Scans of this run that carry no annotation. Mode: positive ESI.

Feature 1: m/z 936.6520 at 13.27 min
> {629.3240, 15}
> {631.5652, 9}
> {637.5388, 35}
> {659.4592, 100}
> {661.5090, 45}
> {694.2561, 31}
> {732.5107, 21}
> {733.6018, 55}
> {749.2706, 25}
> {749.8789, 20}
> {750.7770, 32}
> {751.4202, 65}
> {788.5272, 15}
> {791.4164, 20}
> {806.6633, 11}
> {851.5005, 18}
> {894.7676, 12}
> {901.6912, 31}

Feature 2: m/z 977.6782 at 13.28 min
> {424.8936, 32}
> {613.3466, 14}
> {637.4095, 21}
> {685.4216, 31}
> {719.1772, 23}
> {749.9801, 19}
> {803.6223, 19}
> {859.4501, 33}
> {860.2587, 20}
> {889.7927, 35}
> {892.4473, 86}
> {895.8155, 69}
> {917.3697, 100}
> {919.6533, 36}
> {920.6419, 23}
> {941.5523, 14}
> {948.2939, 30}
> {959.5416, 18}

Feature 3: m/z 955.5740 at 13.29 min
> {311.3362, 2}
> {404.8450, 2}
> {641.4309, 1}
> {657.6791, 2}
> {663.2764, 6}
> {677.4049, 14}
> {683.2321, 2}
> {695.5298, 2}
> {733.5673, 1}
> {839.6246, 4}
> {843.5094, 18}
> {873.4503, 1}
> {897.4691, 1}
> {898.6030, 3}
> {899.5336, 100}
> {911.3353, 2}
> {925.8484, 2}
> {937.7484, 6}

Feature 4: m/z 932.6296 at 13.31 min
> {594.2515, 10}
> {672.5889, 10}
> {676.3143, 11}
> {729.4351, 15}
> {787.5496, 72}
> {808.8433, 9}
> {814.4496, 13}
> {816.5474, 12}
> {847.2375, 41}
> {851.1287, 12}
> {872.5362, 28}
> {873.1475, 16}
> {874.4676, 9}
> {879.4400, 13}
> {897.6537, 97}
> {900.3760, 100}
> {901.2671, 10}
> {914.5268, 11}

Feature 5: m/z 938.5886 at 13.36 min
> {630.3545, 2}
> {632.2675, 2}
> {637.4235, 1}
> {638.4504, 2}
> {659.4179, 5}
> {660.4531, 13}
> {661.4360, 5}
> {662.4224, 6}
> {674.3598, 1}
> {677.5736, 1}
> {798.6193, 1}
> {853.4418, 1}
> {896.4539, 1}
> {938.5770, 100}

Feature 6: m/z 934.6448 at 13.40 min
> {596.1297, 32}
> {628.0927, 23}
> {657.2125, 42}
> {658.5023, 35}
> {662.1015, 22}
> {675.5770, 21}
> {677.9014, 53}
> {731.2726, 21}
> {749.0946, 95}
> {843.6901, 37}
> {847.6030, 21}
> {873.5912, 39}
> {877.1768, 32}
> {890.6127, 21}
> {898.5504, 27}
> {899.6343, 100}
> {902.5441, 98}
> {917.7637, 24}

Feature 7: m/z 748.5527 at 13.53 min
> {183.9552, 99}
> {476.2667, 36}
> {494.3365, 76}
> {496.3948, 1}
> {504.3282, 39}
> {508.4171, 2}
> {522.2993, 100}
> {522.9698, 3}
> {565.5599, 2}
> {607.5247, 5}
> {609.3055, 2}
> {689.5048, 2}
> {690.6262, 2}
> {702.5348, 1}
> {727.0303, 2}
> {729.2174, 1}
> {730.6207, 28}
> {732.3035, 2}

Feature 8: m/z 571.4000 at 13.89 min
> {200.1381, 13}
> {204.1714, 16}
> {225.2201, 38}
> {252.2408, 13}
> {272.3251, 23}
> {299.3418, 13}
> {355.9106, 18}
> {421.1758, 14}
> {466.1418, 16}
> {489.1108, 17}
> {511.3580, 44}
> {513.2023, 18}
> {514.2236, 13}
> {528.5218, 14}
> {535.4486, 19}
> {552.7991, 12}
> {553.5074, 41}
> {554.5292, 100}

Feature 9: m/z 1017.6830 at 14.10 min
> {302.9893, 31}
> {527.5610, 27}
> {557.1655, 30}
> {647.2736, 26}
> {649.5963, 40}
> {845.5185, 39}
> {861.9340, 23}
> {932.1412, 63}
> {933.2913, 25}
> {934.8058, 53}
> {935.5923, 100}
> {936.3713, 30}
> {956.0907, 42}
> {957.7337, 79}
> {971.4694, 25}
> {972.9803, 81}
> {981.2506, 51}
> {998.6872, 42}

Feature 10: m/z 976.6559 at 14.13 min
> {457.2084, 27}
> {513.2949, 14}
> {563.2383, 7}
> {569.3198, 15}
> {605.5141, 2}
> {619.3475, 3}
> {621.7323, 13}
> {623.1141, 100}
> {623.8452, 6}
> {625.4949, 5}
> {677.2170, 7}
> {678.4272, 28}
> {679.3398, 43}
> {681.4464, 4}
> {731.5162, 4}
> {734.6180, 12}
> {735.3570, 10}
> {791.1503, 4}

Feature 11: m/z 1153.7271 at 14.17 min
> {527.4213, 64}
> {761.4524, 23}
> {777.1361, 22}
> {791.7427, 32}
> {792.6483, 29}
> {793.4085, 87}
> {807.8803, 53}
> {969.1810, 42}
> {980.4330, 37}
> {1069.5487, 61}
> {1071.3209, 67}
> {1085.2146, 23}
> {1092.6396, 57}
> {1093.7330, 80}
> {1107.4934, 31}
> {1111.0342, 49}
> {1122.4904, 27}
> {1123.6392, 100}

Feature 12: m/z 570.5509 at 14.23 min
> {121.0464, 5}
> {123.1402, 6}
> {135.0089, 7}
> {137.0896, 5}
> {149.1472, 9}
> {151.1202, 5}
> {172.1522, 3}
> {173.1964, 4}
> {225.1358, 44}
> {254.2841, 16}
> {268.2710, 7}
> {272.1995, 100}
> {328.3724, 9}
> {371.2238, 7}
> {488.4165, 4}
> {496.4533, 8}
> {510.1712, 7}
> {553.1503, 19}

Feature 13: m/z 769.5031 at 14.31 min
> {311.2935, 2}
> {339.4097, 1}
> {413.2166, 5}
> {431.1822, 96}
> {433.2175, 3}
> {441.2125, 4}
> {457.2401, 8}
> {459.2185, 100}
> {460.1912, 1}
> {695.5358, 2}
> {710.2402, 3}
> {751.4137, 29}
> {752.5682, 2}

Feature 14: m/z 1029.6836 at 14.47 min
> {439.2102, 21}
> {673.2305, 57}
> {705.2004, 31}
> {729.4576, 25}
> {751.5038, 18}
> {797.7430, 29}
> {865.4739, 23}
> {868.0338, 22}
> {899.7831, 26}
> {909.9164, 41}
> {913.7086, 41}
> {939.5369, 20}
> {947.3287, 96}
> {953.4888, 38}
> {961.5773, 100}
> {969.7777, 23}
> {971.7665, 20}
> {1011.6380, 45}

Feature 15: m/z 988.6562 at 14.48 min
> {469.1705, 31}
> {525.2529, 19}
> {563.1958, 8}
> {581.3270, 21}
> {619.3755, 6}
> {633.4846, 12}
> {634.2615, 13}
> {635.1675, 100}
> {637.5037, 4}
> {689.1520, 5}
> {690.7155, 48}
> {691.4066, 28}
> {692.4545, 3}
> {693.5228, 4}
> {731.4753, 4}
> {745.1454, 4}
> {746.1931, 7}
> {747.2676, 24}

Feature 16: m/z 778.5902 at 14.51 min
> {184.0744, 100}
> {184.1054, 1}
> {185.0781, 25}
> {186.0788, 10}
> {778.5915, 2}

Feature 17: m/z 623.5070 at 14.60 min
> {91.0547, 53}
> {93.0704, 50}
> {95.0862, 75}
> {97.1018, 21}
> {105.0704, 35}
> {107.0862, 23}
> {109.1019, 46}
> {117.0707, 39}
> {119.0863, 37}
> {123.1174, 21}
> {131.0864, 47}
> {133.1020, 27}
> {143.0864, 16}
> {145.1021, 29}
> {201.1646, 18}
> {239.2382, 18}
> {313.2758, 16}
> {623.5029, 100}

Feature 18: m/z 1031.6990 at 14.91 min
> {286.8113, 14}
> {728.0231, 21}
> {776.2094, 26}
> {823.5319, 17}
> {869.5527, 29}
> {891.4102, 32}
> {913.4296, 50}
> {915.7071, 26}
> {946.5712, 24}
> {947.8223, 24}
> {949.6857, 22}
> {950.9310, 17}
> {963.7251, 23}
> {971.4440, 100}
> {972.3879, 25}
> {973.4971, 79}
> {976.0306, 18}
> {995.6147, 16}

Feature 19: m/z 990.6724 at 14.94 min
> {471.1836, 33}
> {527.2394, 22}
> {563.2173, 7}
> {583.3303, 27}
> {619.3285, 3}
> {635.5401, 15}
> {637.0831, 100}
> {639.3698, 4}
> {675.3757, 6}
> {691.3836, 6}
> {692.0917, 8}
> {693.0594, 59}
> {694.0313, 3}
> {695.4393, 7}
> {731.4665, 7}
> {748.0176, 5}
> {749.1354, 24}
> {804.7226, 3}

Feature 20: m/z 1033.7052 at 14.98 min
> {650.8499, 31}
> {691.4973, 29}
> {695.9385, 37}
> {713.6794, 32}
> {769.4445, 28}
> {838.5428, 29}
> {885.5352, 31}
> {889.2321, 47}
> {889.9148, 28}
> {933.0650, 39}
> {947.0347, 49}
> {951.5571, 47}
> {959.0558, 80}
> {965.6760, 55}
> {970.6406, 100}
> {973.5073, 96}
> {1015.9366, 67}
> {1016.6263, 37}

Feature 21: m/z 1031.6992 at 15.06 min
> {312.2842, 21}
> {394.2363, 14}
> {512.6839, 29}
> {535.2281, 42}
> {677.2845, 19}
> {749.1888, 15}
> {869.5508, 31}
> {915.4708, 16}
> {916.3640, 15}
> {946.4701, 23}
> {949.6403, 18}
> {970.3441, 15}
> {971.3903, 68}
> {972.4500, 42}
> {973.5366, 26}
> {990.5157, 36}
> {1013.6852, 100}
> {1014.6839, 26}

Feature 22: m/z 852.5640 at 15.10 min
> {100.0099, 3}
> {178.9890, 2}
> {184.0743, 100}
> {262.9675, 2}
> {286.9919, 43}
> {365.0194, 3}
> {434.7271, 3}
> {504.8000, 3}
> {654.2785, 3}
> {664.9871, 3}
> {729.1791, 3}
> {760.1796, 3}
> {765.4525, 9}
> {815.8520, 3}

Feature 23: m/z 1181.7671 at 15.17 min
> {629.4987, 40}
> {639.3308, 23}
> {757.5905, 26}
> {794.6279, 28}
> {876.5505, 38}
> {879.6017, 25}
> {900.5348, 50}
> {903.5601, 100}
> {925.7263, 31}
> {929.8245, 23}
> {941.5693, 44}
> {950.4711, 39}
> {1064.0350, 28}
> {1120.9927, 63}
> {1123.8458, 45}
> {1145.3691, 36}
> {1163.1022, 41}
> {1164.2886, 32}

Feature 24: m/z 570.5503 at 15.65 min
> {121.0909, 5}
> {122.9937, 6}
> {125.1195, 2}
> {135.0416, 9}
> {137.0675, 4}
> {149.1021, 7}
> {151.1303, 3}
> {153.1123, 3}
> {163.0995, 5}
> {172.1765, 3}
> {207.2364, 5}
> {225.1515, 45}
> {254.1702, 21}
> {271.2627, 3}
> {272.2664, 100}
> {328.2999, 10}
> {496.5026, 12}
> {553.4647, 3}

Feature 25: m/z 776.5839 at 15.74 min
> {184.0182, 32}
> {504.3614, 46}
> {522.3369, 100}
> {593.5376, 2}
> {717.4649, 8}
> {758.5540, 6}

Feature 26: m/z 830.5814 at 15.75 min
> {184.1513, 9}
> {266.1451, 7}
> {283.0662, 6}
> {463.2795, 9}
> {570.6066, 21}
> {571.6371, 21}
> {588.5500, 6}
> {645.6144, 10}
> {743.4827, 100}
> {744.6445, 17}
> {748.5266, 9}
> {749.4000, 8}
> {756.4833, 5}
> {770.2831, 12}
> {771.5297, 17}
> {772.6584, 4}
> {812.4659, 13}
> {813.3905, 10}

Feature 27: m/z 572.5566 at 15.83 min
> {122.0765, 4}
> {123.1503, 6}
> {135.0902, 16}
> {136.0621, 9}
> {137.1785, 7}
> {149.1391, 6}
> {150.1331, 5}
> {151.1738, 6}
> {173.2034, 5}
> {225.1445, 46}
> {226.2051, 36}
> {227.2151, 12}
> {255.2634, 22}
> {272.2817, 81}
> {273.2890, 100}
> {329.3225, 17}
> {330.3440, 8}
> {497.6788, 10}

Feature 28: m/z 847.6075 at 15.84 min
> {221.9627, 34}
> {283.0597, 58}
> {283.9625, 19}
> {284.9699, 37}
> {381.2699, 14}
> {459.3724, 47}
> {462.3707, 19}
> {505.2627, 29}
> {507.3105, 49}
> {509.4906, 60}
> {564.6074, 30}
> {648.5341, 29}
> {662.6497, 29}
> {746.5317, 15}
> {747.5517, 27}
> {788.5920, 25}
> {789.5566, 100}
> {829.6459, 31}

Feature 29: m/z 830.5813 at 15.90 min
> {265.9767, 9}
> {475.2944, 5}
> {523.5886, 8}
> {527.0073, 4}
> {570.6447, 31}
> {571.6539, 11}
> {588.2871, 6}
> {605.7996, 4}
> {645.6156, 10}
> {732.6870, 4}
> {743.6219, 100}
> {744.6070, 20}
> {749.4034, 5}
> {771.5195, 25}
> {772.5977, 12}
> {780.8639, 4}
> {812.7495, 13}
> {813.6220, 14}

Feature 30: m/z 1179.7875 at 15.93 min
> {308.8996, 29}
> {561.4534, 50}
> {739.6224, 40}
> {755.6109, 37}
> {793.5864, 29}
> {819.6147, 31}
> {867.6421, 60}
> {874.7509, 100}
> {896.8868, 54}
> {905.7684, 34}
> {908.1927, 29}
> {911.3847, 59}
> {918.0338, 47}
> {921.6967, 29}
> {930.6312, 39}
> {938.4374, 91}
> {1160.9111, 40}
> {1161.9808, 69}

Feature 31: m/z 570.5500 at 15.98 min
> {121.0820, 6}
> {123.1214, 8}
> {135.0558, 10}
> {136.0766, 4}
> {137.1144, 5}
> {149.0380, 5}
> {153.1409, 6}
> {208.1567, 4}
> {225.1600, 55}
> {226.1973, 25}
> {254.2597, 18}
> {255.2969, 8}
> {272.2485, 100}
> {273.2497, 61}
> {328.3690, 9}
> {329.3746, 5}
> {496.5398, 5}
> {570.5427, 14}

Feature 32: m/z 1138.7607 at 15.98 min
> {149.0608, 4}
> {163.1127, 9}
> {205.1232, 8}
> {219.1758, 44}
> {415.1762, 14}
> {471.2395, 12}
> {527.3051, 10}
> {563.2308, 100}
> {619.2934, 64}
> {675.3569, 81}
> {711.2900, 10}
> {729.2952, 7}
> {731.4203, 93}
> {767.3428, 6}
> {787.4821, 38}
> {823.4094, 4}
> {843.5453, 33}
> {899.6120, 5}

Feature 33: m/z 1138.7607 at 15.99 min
> {563.2000, 40}
> {619.2819, 45}
> {675.3701, 69}
> {727.2219, 7}
> {728.3362, 33}
> {729.2553, 100}
> {731.4060, 78}
> {783.3792, 10}
> {784.0242, 7}
> {784.7132, 46}
> {785.3617, 88}
> {787.5425, 14}
> {839.1673, 8}
> {839.8678, 7}
> {841.0610, 93}
> {843.5543, 15}
> {896.7564, 16}
> {897.4462, 16}

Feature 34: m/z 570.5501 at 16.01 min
> {121.1298, 4}
> {123.0564, 6}
> {125.1415, 3}
> {135.0576, 9}
> {137.1147, 5}
> {149.1382, 4}
> {151.1065, 4}
> {153.0817, 2}
> {158.1726, 4}
> {163.0949, 4}
> {165.2150, 2}
> {172.2103, 3}
> {225.1647, 41}
> {254.2569, 20}
> {272.3069, 100}
> {283.1751, 4}
> {328.3521, 12}
> {514.5536, 3}

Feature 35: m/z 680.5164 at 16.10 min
> {184.0744, 100}
> {184.0946, 2}
> {184.1033, 1}
> {185.0780, 27}
> {186.0788, 12}

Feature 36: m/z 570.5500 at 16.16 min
> {121.1068, 6}
> {123.0441, 5}
> {125.1523, 3}
> {135.0401, 9}
> {137.1524, 4}
> {149.1278, 7}
> {151.0473, 4}
> {153.0763, 3}
> {163.0905, 3}
> {172.1816, 5}
> {207.2174, 5}
> {225.1418, 49}
> {254.2747, 21}
> {271.3065, 6}
> {272.2673, 100}
> {299.2315, 3}
> {328.2764, 12}
> {514.6552, 4}

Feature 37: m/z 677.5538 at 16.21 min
> {104.1070, 3}
> {184.0744, 100}
> {185.0779, 34}
> {186.0788, 14}
> {201.8017, 2}
> {210.8589, 1}
> {212.8466, 1}
> {237.2435, 2}
> {323.0885, 2}
> {324.0114, 1}
> {418.8546, 1}
> {653.1063, 2}
> {666.6327, 2}

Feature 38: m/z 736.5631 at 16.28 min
> {184.0087, 58}
> {233.2455, 2}
> {340.2747, 3}
> {443.2391, 2}
> {551.5254, 7}
> {563.7462, 2}
> {581.4629, 2}
> {595.4561, 100}
> {596.5206, 3}
> {639.0354, 2}
> {649.3997, 2}
> {663.5389, 7}
> {677.4414, 10}
> {678.5787, 50}
> {700.8152, 3}
> {703.3521, 2}
> {718.5406, 83}
> {719.5882, 14}

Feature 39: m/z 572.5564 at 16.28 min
> {121.1270, 8}
> {135.0245, 13}
> {137.0838, 7}
> {138.1541, 7}
> {149.0940, 9}
> {151.0395, 7}
> {225.1369, 49}
> {226.1540, 44}
> {227.1630, 13}
> {254.2514, 20}
> {255.2510, 25}
> {272.2413, 85}
> {273.2486, 100}
> {274.3262, 34}
> {328.3828, 9}
> {329.2845, 15}
> {497.5530, 15}
> {498.5118, 16}

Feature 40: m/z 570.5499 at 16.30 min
> {121.1387, 5}
> {123.0414, 4}
> {135.0265, 7}
> {137.1817, 6}
> {149.1065, 6}
> {151.0942, 3}
> {153.1614, 3}
> {158.1994, 4}
> {163.1366, 3}
> {207.1133, 4}
> {209.1167, 2}
> {225.2552, 41}
> {243.3042, 2}
> {254.2790, 20}
> {272.2994, 100}
> {283.2895, 2}
> {328.3030, 13}
> {570.5488, 5}

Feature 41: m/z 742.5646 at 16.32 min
> {184.0172, 100}
> {208.0030, 3}
> {404.3652, 4}
> {432.2578, 3}
> {459.3875, 4}
> {535.5713, 14}
> {559.5708, 4}
> {570.5606, 5}
> {601.5801, 5}
> {605.7090, 3}
> {617.2407, 3}
> {618.5049, 30}
> {644.6721, 3}
> {655.5552, 3}
> {682.8469, 8}
> {683.5639, 42}
> {724.5576, 5}
> {725.5002, 10}

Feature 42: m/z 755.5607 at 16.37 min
> {95.0865, 3}
> {116.1482, 1}
> {184.0745, 100}
> {185.0779, 12}
> {197.7896, 1}
> {203.9433, 1}
> {206.9512, 1}
> {225.2238, 2}
> {231.2097, 2}
> {272.3001, 2}
> {330.9802, 1}
> {346.3369, 3}
> {360.9612, 1}
> {570.5504, 38}
> {654.5750, 1}
> {657.0361, 1}
> {706.8962, 1}
> {736.3889, 2}

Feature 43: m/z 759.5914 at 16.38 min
> {184.0827, 9}
> {281.0920, 17}
> {282.0466, 9}
> {340.3826, 9}
> {433.2636, 60}
> {447.3361, 48}
> {573.5856, 14}
> {587.7811, 9}
> {618.3852, 13}
> {619.0529, 12}
> {685.3582, 11}
> {699.5400, 25}
> {700.5633, 100}
> {701.5529, 43}
> {715.9970, 19}
> {716.6285, 30}
> {741.7124, 52}
> {742.5777, 21}

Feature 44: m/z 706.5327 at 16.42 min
> {125.0006, 1}
> {184.0539, 2}
> {184.0744, 100}
> {184.1057, 1}
> {185.0779, 28}
> {186.0787, 12}
> {706.5379, 1}

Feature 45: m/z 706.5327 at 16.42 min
> {184.0225, 100}
> {185.0184, 30}
> {186.0338, 12}

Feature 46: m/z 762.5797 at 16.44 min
> {184.0631, 24}
> {267.1247, 4}
> {450.3935, 9}
> {456.3715, 4}
> {476.3208, 15}
> {522.4727, 6}
> {550.5820, 13}
> {563.5986, 38}
> {576.5427, 4}
> {577.6100, 35}
> {584.1861, 5}
> {621.4885, 100}
> {680.3687, 4}
> {694.3705, 4}
> {703.7689, 29}
> {704.6030, 62}
> {719.5215, 11}
> {744.5419, 15}

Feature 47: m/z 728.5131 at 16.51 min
> {146.9826, 100}
> {147.9859, 10}
> {148.9870, 11}
> {184.0743, 89}
> {211.2079, 2}
> {237.2216, 1}
> {414.2109, 2}
> {440.2257, 3}
> {441.2311, 2}
> {521.4600, 6}
> {522.4624, 13}
> {523.4657, 41}
> {543.4407, 8}
> {544.4444, 17}
> {545.4476, 55}
> {668.4393, 4}
> {669.4406, 27}
> {728.5101, 19}

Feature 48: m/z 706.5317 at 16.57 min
> {125.0006, 1}
> {184.0451, 1}
> {184.0542, 2}
> {184.0745, 100}
> {185.0780, 28}
> {186.0788, 12}

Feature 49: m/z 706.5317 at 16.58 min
> {184.0603, 100}
> {185.0572, 30}
> {186.0763, 14}

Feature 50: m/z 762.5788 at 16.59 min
> {93.1289, 2}
> {178.0284, 2}
> {179.8834, 2}
> {184.0744, 100}
> {217.8397, 2}
> {324.0183, 3}
> {335.6862, 3}
> {337.2749, 11}
> {391.2884, 3}
> {454.2459, 3}
> {480.9789, 3}
> {507.8311, 3}
> {579.4943, 7}
> {614.0694, 3}
> {621.4916, 9}
> {644.1769, 3}

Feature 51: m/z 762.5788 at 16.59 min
> {184.0449, 13}
> {267.2654, 1}
> {337.3039, 2}
> {550.2676, 2}
> {563.5806, 5}
> {576.4125, 1}
> {577.6224, 12}
> {620.0825, 3}
> {621.5591, 100}
> {622.2167, 3}
> {702.5563, 5}
> {703.5984, 10}
> {704.6360, 8}
> {723.5515, 1}
> {732.2903, 5}
> {733.2919, 1}
> {744.3983, 3}
> {753.7064, 1}

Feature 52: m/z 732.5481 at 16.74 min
> {184.0097, 100}
> {185.0367, 26}
> {186.0357, 10}

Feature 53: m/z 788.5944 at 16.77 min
> {184.0718, 19}
> {476.4287, 4}
> {560.4644, 2}
> {577.6069, 12}
> {578.5874, 3}
> {589.6453, 7}
> {601.5024, 4}
> {602.6942, 7}
> {603.5647, 29}
> {610.6838, 2}
> {647.6255, 23}
> {728.4295, 6}
> {729.5256, 16}
> {730.6366, 100}
> {752.6320, 2}
> {769.6553, 3}
> {770.6312, 14}
> {771.5803, 3}

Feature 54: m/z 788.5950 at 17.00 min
> {184.0396, 9}
> {367.3519, 4}
> {431.2413, 2}
> {521.5321, 3}
> {577.6539, 3}
> {589.5668, 3}
> {602.4924, 5}
> {603.6144, 28}
> {632.5862, 2}
> {647.6065, 7}
> {706.5049, 4}
> {728.5239, 3}
> {729.9302, 12}
> {730.5535, 100}
> {745.4589, 4}
> {769.8055, 5}
> {770.6466, 8}
> {771.6599, 6}

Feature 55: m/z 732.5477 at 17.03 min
> {184.0384, 100}
> {185.0449, 30}
> {186.0265, 13}

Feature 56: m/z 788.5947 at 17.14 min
> {184.0538, 3}
> {524.4634, 1}
> {589.6029, 2}
> {603.5717, 100}
> {608.5493, 1}
> {610.6893, 1}
> {647.5604, 12}
> {729.7774, 3}
> {730.6818, 26}
> {770.8216, 3}

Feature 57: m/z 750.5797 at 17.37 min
> {184.0287, 37}
> {269.2191, 5}
> {359.3329, 4}
> {392.4263, 16}
> {437.3391, 5}
> {496.4827, 7}
> {512.2960, 4}
> {551.6664, 5}
> {565.5272, 68}
> {567.5029, 7}
> {577.6623, 6}
> {588.4324, 5}
> {609.5799, 100}
> {663.8629, 5}
> {691.5879, 21}
> {692.5654, 88}
> {693.3312, 6}
> {732.7900, 12}

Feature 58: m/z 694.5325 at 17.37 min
> {184.0090, 100}
> {185.0293, 33}
> {185.9894, 15}
> {553.5378, 2}
> {570.5269, 2}

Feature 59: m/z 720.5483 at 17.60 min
> {125.0007, 1}
> {184.0499, 1}
> {184.0744, 100}
> {184.1027, 1}
> {185.0780, 27}
> {186.0788, 11}
> {720.5499, 9}

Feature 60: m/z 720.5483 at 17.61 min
> {184.0133, 100}
> {185.0372, 28}
> {186.0461, 13}
> {596.6136, 3}

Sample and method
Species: Homo sapiens
Mass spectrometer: LTQ Orbitrap Velos
Study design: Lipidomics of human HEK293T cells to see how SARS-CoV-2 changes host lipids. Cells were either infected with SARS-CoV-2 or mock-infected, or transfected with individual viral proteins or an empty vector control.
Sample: strain: HEK293T; time: 48 h; treatment: viral protein orf7a plasmid; material: cells
Data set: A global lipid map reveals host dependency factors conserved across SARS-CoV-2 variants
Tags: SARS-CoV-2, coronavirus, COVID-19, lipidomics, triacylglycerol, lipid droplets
